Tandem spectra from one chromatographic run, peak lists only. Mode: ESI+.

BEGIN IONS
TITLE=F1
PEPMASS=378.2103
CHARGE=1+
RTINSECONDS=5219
360.2603 999
109.1007 628
99.0435 588
164.1066 569
123.0796 542
359.2525 529
97.0648 463
277.9716 398
318.2341 381
278.9760 378
144.8503 348
237.1969 331
140.9036 323
134.9106 321
198.1622 315
287.1506 303
253.1053 263
END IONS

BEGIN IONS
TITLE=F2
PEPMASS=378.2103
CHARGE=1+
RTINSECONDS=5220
360.2147 999
361.1812 792
318.1567 371
320.1625 285
248.1580 273
319.1160 180
343.2515 168
112.9693 150
342.2075 148
97.1122 135
100.1206 134
289.2487 134
101.1180 108
333.2896 106
359.4082 99
123.0445 99
321.1650 97
171.1337 93
END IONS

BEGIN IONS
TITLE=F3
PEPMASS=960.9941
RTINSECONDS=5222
943.9066 999
942.9924 540
925.8929 376
903.0283 230
900.6886 203
901.7969 126
925.2504 118
756.6230 102
926.9829 92
899.6694 86
814.8949 77
661.8141 75
944.6163 74
871.7870 60
887.0879 58
626.7360 57
772.5979 51
611.5387 49
END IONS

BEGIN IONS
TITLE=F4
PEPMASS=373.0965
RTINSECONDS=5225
357.0657 999
287.0052 639
315.0009 538
273.9745 322
285.0080 178
268.9950 107
286.0087 104
227.0404 88
291.0539 71
297.9751 53
195.0349 37
341.0326 34
184.9825 31
END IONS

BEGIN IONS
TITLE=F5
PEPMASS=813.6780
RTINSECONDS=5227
184.0058 999
795.7573 498
628.5951 218
753.5950 107
754.5410 90
755.4749 84
728.7440 65
794.8586 56
796.7227 52
739.6940 43
777.6802 41
756.3871 35
673.7018 32
END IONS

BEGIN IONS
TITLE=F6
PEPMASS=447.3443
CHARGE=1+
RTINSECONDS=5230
289.0660 999
141.1101 719
307.1846 303
85.0939 160
99.0903 142
431.1312 99
149.0619 66
289.7517 32
END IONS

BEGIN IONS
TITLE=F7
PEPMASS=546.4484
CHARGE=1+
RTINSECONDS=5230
447.3219 999
529.3677 295
528.5226 159
511.3339 96
527.6480 56
488.2995 40
END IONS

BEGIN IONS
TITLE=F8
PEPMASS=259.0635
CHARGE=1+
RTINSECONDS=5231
216.9360 999
241.1567 772
199.0547 500
156.8651 371
242.2512 328
215.9843 285
226.8900 272
224.0674 229
201.1000 166
185.2028 126
223.0597 125
203.1649 122
213.2001 119
171.0415 111
224.9738 103
157.9332 101
187.1257 93
177.1073 85
END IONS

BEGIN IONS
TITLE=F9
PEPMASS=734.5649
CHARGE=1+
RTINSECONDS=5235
184.0320 999
716.5620 115
717.6814 51
END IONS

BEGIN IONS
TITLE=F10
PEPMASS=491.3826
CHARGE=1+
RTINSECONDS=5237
473.3728 999
431.3272 420
474.2893 180
433.3403 177
403.2823 170
455.3399 165
450.0094 151
417.2769 143
435.2070 121
391.3133 101
392.3110 97
333.2288 96
482.9834 88
329.2015 82
446.3940 79
445.4014 71
379.1918 64
361.2147 60
END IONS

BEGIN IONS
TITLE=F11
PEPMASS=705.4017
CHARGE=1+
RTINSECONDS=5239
259.0635 999
184.0723 346
469.3256 279
579.3567 132
453.2159 100
123.0406 94
181.0823 88
255.1211 65
512.8960 50
239.1232 48
692.1476 46
100.1119 45
645.4710 43
195.8767 42
327.0976 42
435.8743 41
180.8562 41
187.2078 41
END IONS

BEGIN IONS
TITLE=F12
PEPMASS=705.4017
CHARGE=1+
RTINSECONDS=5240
469.3456 999
259.0912 573
645.5021 118
687.7622 109
579.3666 81
686.8586 53
575.5006 40
END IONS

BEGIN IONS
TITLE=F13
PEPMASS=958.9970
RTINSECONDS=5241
940.9036 999
900.9380 648
941.8004 490
898.7980 472
899.6675 377
871.0139 330
812.6194 253
914.9548 168
922.9971 162
559.4111 150
783.7228 141
769.1720 139
874.2860 128
896.1691 125
912.9788 118
770.8655 114
924.2001 112
865.1075 103
END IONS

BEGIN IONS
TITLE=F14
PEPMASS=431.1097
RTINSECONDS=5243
98.9838 999
208.9518 338
361.0242 200
210.9489 161
343.0138 122
149.0440 60
316.9240 53
320.9181 51
359.0267 34
360.0268 34
318.9201 30
END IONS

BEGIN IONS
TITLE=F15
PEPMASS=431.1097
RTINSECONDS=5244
320.8938 999
342.9733 543
318.8766 470
237.0164 381
413.3248 156
208.8853 119
341.9840 99
341.0247 89
371.1154 56
210.9005 53
414.2791 48
283.0804 46
319.8544 44
412.4349 43
321.8573 38
343.6923 33
END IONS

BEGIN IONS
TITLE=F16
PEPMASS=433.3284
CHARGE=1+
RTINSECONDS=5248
98.9837 999
149.0224 342
210.9489 151
208.9514 114
END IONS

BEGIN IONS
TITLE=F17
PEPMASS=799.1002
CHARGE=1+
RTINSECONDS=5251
739.6211 999
781.6847 914
780.7858 499
740.8024 386
755.6443 290
738.6997 268
429.1335 181
605.1543 180
657.5873 153
725.6924 146
710.7498 131
760.7717 126
184.0058 126
741.7500 123
411.1429 114
782.6222 113
567.4536 108
737.4564 107
END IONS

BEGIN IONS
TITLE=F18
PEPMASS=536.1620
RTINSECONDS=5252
299.0602 999
281.0497 762
415.0345 583
476.8678 545
149.0440 489
417.8550 319
359.0268 160
344.9743 156
221.0829 104
341.0161 103
320.9177 101
167.0544 98
223.0622 96
503.1036 74
302.9065 73
451.8591 66
358.8412 62
239.0934 46
END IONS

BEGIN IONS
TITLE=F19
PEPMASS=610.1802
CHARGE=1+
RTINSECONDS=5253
355.0676 999
285.0078 360
221.0828 287
299.0600 203
149.0439 179
281.0495 158
239.0931 149
400.9819 143
283.2616 114
415.0348 100
418.9920 73
344.9743 61
266.9969 58
167.0544 44
END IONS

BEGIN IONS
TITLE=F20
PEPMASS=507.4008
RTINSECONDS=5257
489.3755 999
462.3818 832
447.4274 299
461.3853 154
450.0484 130
471.4523 121
449.4222 117
448.3621 94
419.2846 92
490.3756 90
393.2348 64
433.3989 55
389.3553 49
463.4244 43
271.1426 43
321.3428 41
425.2645 41
335.2252 40
END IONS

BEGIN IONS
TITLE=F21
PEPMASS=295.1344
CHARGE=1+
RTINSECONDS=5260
237.1040 999
277.1597 743
207.0537 151
235.2396 148
149.1893 99
278.0845 97
259.1606 94
123.0370 91
249.1973 64
221.1215 62
137.1068 56
179.1667 52
181.0834 43
151.1563 41
253.1147 37
177.2043 36
263.2803 35
267.3110 31
END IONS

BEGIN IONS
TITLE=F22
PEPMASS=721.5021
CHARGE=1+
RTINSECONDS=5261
184.0721 999
185.0758 127
123.0408 96
195.0974 80
181.0812 74
100.1119 64
375.2701 58
270.2150 57
173.8654 57
546.1479 56
197.0794 55
219.8107 55
369.7516 53
168.0271 52
252.2598 52
506.7356 52
594.4930 51
422.6504 51
END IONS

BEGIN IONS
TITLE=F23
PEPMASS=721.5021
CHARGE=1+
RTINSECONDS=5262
661.4694 999
703.6364 959
663.4875 241
623.4604 226
469.3779 223
591.1917 208
184.0032 205
702.8552 189
704.6688 183
675.5492 180
647.5243 178
589.3704 168
633.5496 151
662.5294 143
533.4229 140
465.3351 131
517.3121 130
463.3059 129
END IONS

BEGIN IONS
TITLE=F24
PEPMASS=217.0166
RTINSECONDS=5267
199.1358 999
157.0655 888
173.0513 672
155.1106 476
175.1388 369
175.9983 344
158.0091 269
200.0290 180
147.0809 161
189.2037 129
143.0562 121
185.2085 105
161.1795 96
159.1843 95
174.0932 51
183.0987 46
156.0213 41
146.1861 34
END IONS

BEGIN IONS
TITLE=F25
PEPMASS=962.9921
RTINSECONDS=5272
944.9044 999
945.9783 717
905.0544 490
902.8947 372
927.9725 280
905.7876 195
878.3079 185
674.5197 180
681.5240 140
882.6095 138
593.1675 131
826.4298 130
718.4893 127
769.2134 121
563.5892 115
921.9453 115
863.6498 97
901.7577 95
END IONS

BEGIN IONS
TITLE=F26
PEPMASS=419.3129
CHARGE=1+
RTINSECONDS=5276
275.0768 999
127.0633 563
293.1923 301
401.3288 207
85.1067 149
148.9535 99
261.2093 83
71.1030 82
289.1732 69
359.1803 52
402.2514 46
361.2402 44
363.2408 43
345.2205 33
275.7679 33
331.3476 31
141.0793 31
376.8929 31
END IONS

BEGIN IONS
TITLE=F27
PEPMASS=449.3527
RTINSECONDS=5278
449.3565 999
123.1160 171
109.1008 150
431.3116 141
149.0224 137
150.0263 131
95.0852 107
137.1317 100
361.2706 98
389.2386 76
121.1012 61
389.2681 61
391.2478 60
431.3723 59
175.1456 55
237.1112 53
335.2132 53
165.1268 53
END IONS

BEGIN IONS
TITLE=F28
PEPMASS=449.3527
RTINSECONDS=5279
291.1130 999
431.3486 964
290.1165 891
141.0599 818
142.1019 617
389.3187 462
289.1457 454
433.1763 408
309.2170 345
308.2410 310
432.3591 208
143.1248 192
391.3333 171
361.3685 133
375.2822 95
430.4474 91
403.4242 88
307.2702 86
END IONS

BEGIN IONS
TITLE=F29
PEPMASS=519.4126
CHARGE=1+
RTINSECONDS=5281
501.4347 999
459.2181 359
461.2563 285
502.4020 259
255.1555 203
445.3896 198
387.3232 119
313.1943 117
457.3570 106
431.3531 105
420.2979 104
475.3847 77
443.3456 76
253.1839 72
503.2269 72
483.4732 70
311.1541 64
484.1728 63
END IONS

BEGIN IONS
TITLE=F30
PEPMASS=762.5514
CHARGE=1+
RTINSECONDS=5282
100.1117 999
184.0722 866
551.3252 153
607.3867 104
495.2630 73
185.0759 40
END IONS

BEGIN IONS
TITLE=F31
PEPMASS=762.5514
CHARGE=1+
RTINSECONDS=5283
663.4781 999
184.0243 183
607.4462 123
744.8077 86
745.5963 50
664.4369 39
744.1516 38
577.5508 37
702.5463 36
END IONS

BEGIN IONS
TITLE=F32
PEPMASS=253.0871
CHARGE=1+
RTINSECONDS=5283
168.9831 999
108.9260 691
211.0296 208
132.9622 203
126.9364 143
116.9674 98
100.1117 75
179.0669 70
195.0350 67
150.9729 57
195.0990 54
109.1005 43
149.1319 37
235.1654 33
217.1575 31
END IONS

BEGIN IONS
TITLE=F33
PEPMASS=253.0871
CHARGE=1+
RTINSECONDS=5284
211.0300 999
235.1424 539
195.0955 214
193.0564 116
217.1859 94
168.9890 66
207.2533 65
197.1031 63
236.2414 51
123.1253 48
179.1317 48
177.0560 32
211.7853 32
137.1291 30
210.1755 30
END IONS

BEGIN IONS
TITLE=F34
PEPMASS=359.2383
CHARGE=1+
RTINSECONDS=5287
341.1999 999
271.1082 497
342.1368 383
299.2155 281
255.1537 244
285.1833 233
317.1062 220
196.9630 211
301.0463 199
269.1538 180
211.0978 156
313.2024 151
314.1161 145
136.9756 110
277.1417 110
179.0949 106
123.0655 94
165.0752 89
END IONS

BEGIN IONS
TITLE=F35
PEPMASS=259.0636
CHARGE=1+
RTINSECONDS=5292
241.1085 999
217.0347 934
157.0437 349
199.1715 330
242.2000 237
185.1354 216
213.1565 185
175.0640 182
198.2429 117
187.1147 104
201.1339 97
203.1785 78
214.1572 60
184.1045 57
227.2527 54
216.2101 53
225.2349 52
229.1278 48
END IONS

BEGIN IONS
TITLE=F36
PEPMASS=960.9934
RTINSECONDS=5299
943.9801 999
942.9788 359
925.9337 305
903.1639 267
900.9451 256
925.1287 139
728.6810 101
661.8051 94
901.7966 93
756.7043 92
757.5505 85
641.6222 74
395.1633 70
766.9606 70
929.3281 66
813.6736 60
900.2528 58
563.6978 54
END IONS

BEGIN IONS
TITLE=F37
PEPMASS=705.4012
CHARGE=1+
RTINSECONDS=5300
259.0634 999
184.0722 331
469.3264 273
453.2158 119
579.3539 117
181.0829 99
123.0411 81
195.0979 70
255.1199 59
313.1596 52
137.0573 50
237.1065 44
369.1932 37
464.7657 34
653.3979 32
288.2267 32
107.9865 31
146.1072 31
END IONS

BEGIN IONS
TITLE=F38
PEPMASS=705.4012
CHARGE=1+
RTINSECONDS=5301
469.3170 999
258.9901 672
645.5121 139
579.4775 106
687.6319 95
686.9152 90
647.4981 55
631.2938 55
575.4783 50
688.6564 45
617.4441 42
573.4878 34
183.9749 31
END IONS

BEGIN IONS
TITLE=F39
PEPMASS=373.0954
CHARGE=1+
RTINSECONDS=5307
287.0052 999
273.9744 847
315.0009 505
357.0658 484
285.0083 249
297.9751 225
268.9941 169
286.0089 152
227.0408 140
256.9476 128
196.0383 112
283.2635 100
301.0573 89
174.9706 88
274.9586 83
116.9673 63
187.0952 60
197.0409 58
END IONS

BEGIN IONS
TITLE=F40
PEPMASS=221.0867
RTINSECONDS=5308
221.0866 999
118.9831 320
161.0297 285
179.0402 84
104.9675 35
116.9674 24
132.9986 20
160.9259 13
102.9519 13
END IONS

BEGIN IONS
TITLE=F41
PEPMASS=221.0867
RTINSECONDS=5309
203.1832 999
160.9812 566
179.2097 290
175.1793 202
163.1404 182
165.0670 173
133.0830 138
193.1755 108
149.1129 107
204.1303 91
177.2168 85
147.0579 81
119.0303 79
121.1411 76
127.0523 74
151.1874 71
185.1942 68
137.1453 62
END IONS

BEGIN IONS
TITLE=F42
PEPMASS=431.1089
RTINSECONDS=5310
98.9837 999
208.9518 141
361.0240 128
343.0142 80
210.9489 74
316.9243 63
149.0440 62
END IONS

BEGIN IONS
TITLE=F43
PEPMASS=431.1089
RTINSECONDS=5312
320.9312 999
318.9385 536
343.0320 533
237.0625 454
413.2627 223
208.9489 129
342.0598 105
341.0209 83
321.9713 75
210.9584 64
414.2698 61
371.1855 59
412.3419 52
320.0374 41
373.3679 31
357.2941 31
259.1608 30
END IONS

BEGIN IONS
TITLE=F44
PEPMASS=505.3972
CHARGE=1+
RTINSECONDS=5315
487.4274 999
445.2594 547
488.3394 270
343.1831 235
387.2152 159
497.0899 159
447.3629 157
361.3343 147
486.8065 146
417.3686 142
460.3795 132
421.1258 125
431.3061 121
459.3752 120
359.2635 105
321.3287 105
375.2410 105
389.3232 96
END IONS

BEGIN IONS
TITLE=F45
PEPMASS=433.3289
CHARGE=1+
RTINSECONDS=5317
98.9838 999
149.0226 379
210.9491 157
208.9519 135
238.9986 33
END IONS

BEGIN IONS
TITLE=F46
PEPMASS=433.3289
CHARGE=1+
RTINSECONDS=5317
289.0735 999
275.0681 974
141.0305 669
320.8886 601
127.0727 595
322.9200 430
85.1187 317
293.1526 297
415.4175 240
307.1232 232
99.0632 159
148.9446 154
318.9455 87
345.1105 77
373.3160 76
416.2320 72
210.9120 71
208.9236 69
END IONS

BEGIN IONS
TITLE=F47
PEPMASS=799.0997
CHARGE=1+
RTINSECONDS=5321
781.7899 999
739.6925 935
780.8127 731
740.7826 553
755.7616 322
737.8110 222
738.6198 218
429.1322 187
714.3804 169
539.5965 162
184.1064 160
763.7921 159
713.1132 151
657.7314 145
524.6021 142
782.7975 136
771.6384 130
669.3955 123
END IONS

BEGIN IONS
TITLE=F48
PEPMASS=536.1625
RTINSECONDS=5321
299.0602 999
281.0497 815
476.8679 640
415.0346 628
149.0440 470
417.8549 283
359.0266 154
344.9746 147
221.0831 114
223.0622 108
341.0164 106
167.0544 105
503.1045 102
320.9174 93
451.8592 64
239.0931 62
433.8485 53
302.9068 50
END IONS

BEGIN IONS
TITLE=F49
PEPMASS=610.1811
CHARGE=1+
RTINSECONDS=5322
355.0679 999
285.0080 341
221.0830 269
299.0601 194
149.0440 181
281.0497 152
239.0936 146
283.2616 130
400.9825 112
415.0342 90
418.9934 58
266.9977 50
344.9745 50
167.0545 43
END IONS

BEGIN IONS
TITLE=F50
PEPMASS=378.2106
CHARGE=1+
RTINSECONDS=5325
360.2452 999
361.2674 564
359.3856 284
318.2492 257
97.1029 171
319.1808 170
320.0912 147
343.2288 143
290.1764 129
315.3025 124
289.2454 124
113.0661 118
99.0751 112
157.1224 110
317.2555 109
336.1484 89
115.1306 87
321.2833 83
END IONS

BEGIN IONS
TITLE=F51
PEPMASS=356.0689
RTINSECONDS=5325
356.0684 999
286.0080 409
285.0080 191
267.9974 59
266.9972 33
340.0372 16
269.9764 16
END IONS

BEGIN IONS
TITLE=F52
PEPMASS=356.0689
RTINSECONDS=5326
268.0103 999
338.2653 563
103.0412 491
339.2797 454
266.9583 381
176.1399 231
175.0832 207
177.1144 139
296.2419 123
340.0926 109
297.2672 97
311.2637 97
337.4164 92
105.0852 85
271.0592 70
314.2179 70
298.3064 66
255.0831 65
END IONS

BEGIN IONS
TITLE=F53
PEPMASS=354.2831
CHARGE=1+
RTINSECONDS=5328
103.0639 999
175.0193 699
337.2029 302
266.9558 88
END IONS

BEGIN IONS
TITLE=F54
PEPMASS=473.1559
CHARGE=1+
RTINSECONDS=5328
195.0349 999
237.0817 448
116.9675 222
103.0749 219
296.9404 214
417.2171 208
267.1190 146
123.0410 130
361.1542 120
255.1193 116
209.0767 86
181.0825 71
341.1537 61
253.1419 50
197.0782 50
325.1585 49
195.0971 48
313.1578 45
END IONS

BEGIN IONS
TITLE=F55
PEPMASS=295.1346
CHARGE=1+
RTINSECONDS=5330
237.0522 999
277.1665 972
235.0784 177
207.1071 157
259.2153 153
221.1354 85
249.2474 83
123.0619 82
278.1540 78
253.1899 77
237.8729 73
177.0440 67
149.1817 63
137.0501 54
267.1126 52
179.1766 52
276.1650 46
181.1281 46
END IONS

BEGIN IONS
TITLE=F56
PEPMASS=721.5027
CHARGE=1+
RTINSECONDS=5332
703.6263 999
661.6050 778
647.3829 310
633.4471 279
591.4166 273
663.6659 268
533.5211 238
649.6116 213
623.4857 210
517.3389 189
704.4733 181
573.5575 180
635.8275 171
531.4241 157
385.1814 154
691.5928 151
589.5557 145
685.7498 139
END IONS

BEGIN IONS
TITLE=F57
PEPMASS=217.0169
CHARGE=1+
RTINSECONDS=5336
173.1358 999
157.1736 858
199.1452 774
155.0700 470
176.0235 370
158.0758 312
200.1188 218
161.1891 199
185.2092 173
175.0235 157
171.1112 104
147.0835 96
133.0828 79
129.1293 77
121.1374 73
111.1224 62
135.1066 60
198.1539 42
END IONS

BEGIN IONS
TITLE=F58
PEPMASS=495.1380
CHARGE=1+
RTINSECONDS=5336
259.0635 999
439.2008 196
383.1386 113
END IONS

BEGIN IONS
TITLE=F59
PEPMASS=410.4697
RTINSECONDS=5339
392.3503 999
217.0002 948
393.3253 459
350.2703 195
351.2507 141
353.2265 137
365.3098 106
352.2534 103
100.0779 93
369.1509 86
375.3599 81
311.2972 79
337.3195 73
374.3272 73
329.1852 72
279.3176 71
326.2443 68
293.2326 67
END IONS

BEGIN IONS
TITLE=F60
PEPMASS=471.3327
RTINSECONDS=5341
453.2758 999
271.2031 370
413.2435 370
411.2622 338
454.3485 302
397.2556 257
270.2517 255
281.1607 222
383.2369 207
239.1505 199
341.1752 194
439.2334 188
331.1746 187
209.0828 185
339.1878 169
269.0700 161
297.1540 156
329.1759 156
END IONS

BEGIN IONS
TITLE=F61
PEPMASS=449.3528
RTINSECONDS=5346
449.3567 999
149.0220 68
150.0256 62
361.2950 54
431.3094 48
431.3500 42
389.2252 38
109.1003 38
123.0794 36
95.0854 34
151.1472 33
419.8568 27
140.0097 25
294.7019 23
350.1054 23
275.8890 22
END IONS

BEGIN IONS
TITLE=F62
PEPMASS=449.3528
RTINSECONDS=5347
291.1440 999
290.1814 934
431.3822 784
141.1166 783
142.1206 582
433.1433 458
289.2640 417
389.3666 336
309.2097 333
99.0776 289
308.2437 286
361.3558 155
143.1397 142
432.3070 137
391.2918 118
413.4670 118
403.4706 111
307.2937 103
END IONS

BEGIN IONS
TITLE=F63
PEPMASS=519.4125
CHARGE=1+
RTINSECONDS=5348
501.4688 999
459.2734 429
445.2528 277
461.4014 232
502.5075 182
387.2319 179
313.1789 134
255.0290 131
311.1473 121
431.3381 108
483.5400 107
267.1835 105
371.3253 94
473.3497 87
500.3899 80
447.2075 76
181.1124 71
283.1797 71
END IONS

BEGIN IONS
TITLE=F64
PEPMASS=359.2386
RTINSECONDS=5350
341.3258 999
342.2270 623
299.1517 407
211.1617 341
285.1586 315
271.1498 313
237.1153 305
255.2096 270
197.1792 247
317.2321 207
313.3148 198
301.1863 196
247.1208 144
315.2878 139
269.0010 134
287.1789 129
123.1216 115
323.2906 109
END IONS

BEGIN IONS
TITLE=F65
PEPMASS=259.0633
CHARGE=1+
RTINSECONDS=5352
217.0070 999
241.2521 785
156.9959 537
242.1163 326
199.1401 309
231.0476 247
175.1194 214
213.2342 204
203.1772 122
171.1720 97
185.1711 91
223.2485 86
199.9607 75
227.1899 71
117.1195 69
121.0931 68
127.9327 62
186.1245 62
END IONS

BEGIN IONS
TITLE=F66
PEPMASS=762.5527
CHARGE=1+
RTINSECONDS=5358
100.1117 999
184.0722 828
551.3248 142
607.3878 109
495.2629 79
185.0758 39
END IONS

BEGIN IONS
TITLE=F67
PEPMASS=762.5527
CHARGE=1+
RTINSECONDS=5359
663.4860 999
184.0122 176
744.8330 82
607.4675 66
744.0753 46
577.5930 32
702.6938 31
END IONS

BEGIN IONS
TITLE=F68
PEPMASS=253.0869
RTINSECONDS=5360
168.9830 999
108.9260 428
211.0296 253
132.9621 169
126.9365 103
179.0667 58
116.9674 48
195.0345 48
100.1117 48
195.0990 42
150.9728 42
235.1663 41
217.1577 33
END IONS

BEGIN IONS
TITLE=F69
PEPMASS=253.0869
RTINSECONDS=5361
211.0032 999
235.1550 576
195.0315 209
193.0051 199
168.9426 92
217.1284 88
179.1149 65
207.1555 52
197.0684 50
123.0806 41
151.1308 36
225.1294 32
END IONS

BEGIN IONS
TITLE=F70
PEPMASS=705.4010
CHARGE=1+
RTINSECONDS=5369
259.0634 999
184.0720 257
469.3254 203
579.3544 110
453.2186 88
195.0968 67
181.0822 65
123.0409 54
197.0779 51
539.3298 37
253.2375 31
362.2404 31
END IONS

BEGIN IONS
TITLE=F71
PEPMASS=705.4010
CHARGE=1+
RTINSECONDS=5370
469.3683 999
259.0675 568
687.6083 177
645.5494 100
579.4725 77
647.5823 68
688.5525 66
631.5709 35
184.1390 35
686.6410 32
470.1828 32
575.4179 31
END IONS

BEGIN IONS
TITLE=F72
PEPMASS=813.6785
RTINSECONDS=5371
183.9951 999
795.7736 573
628.6053 374
754.7866 173
795.0203 128
753.8053 104
726.6874 72
673.6237 71
796.6213 66
627.5630 65
756.6366 62
755.8013 61
728.7341 47
739.6687 43
609.4202 39
769.4662 39
752.9652 37
725.7419 37
END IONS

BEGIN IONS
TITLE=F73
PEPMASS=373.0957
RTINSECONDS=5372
357.0654 999
287.0049 936
273.9742 614
315.0003 598
285.0081 228
268.9948 188
297.9750 171
227.0405 142
286.0081 134
231.0333 60
291.0564 51
196.0376 51
256.9459 48
187.0953 45
301.0596 45
283.0481 43
152.9938 43
270.9745 42
END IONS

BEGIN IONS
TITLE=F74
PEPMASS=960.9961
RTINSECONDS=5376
943.9667 999
942.9894 416
902.9818 319
900.9945 274
926.0725 265
925.3226 181
914.9294 117
767.0382 115
771.4778 114
756.6998 111
754.6090 106
899.8900 92
859.0900 83
483.4168 78
745.6093 74
904.5903 71
885.1866 69
903.7157 65
END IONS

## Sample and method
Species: Mus musculus
Instrument: LTQ Orbitrap Velos Pro
Time: 1 days
Method: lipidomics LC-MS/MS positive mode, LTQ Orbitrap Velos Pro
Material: lung
Data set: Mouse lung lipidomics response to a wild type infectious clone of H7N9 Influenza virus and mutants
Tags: omics, lipidomics, H7N9
MassIVE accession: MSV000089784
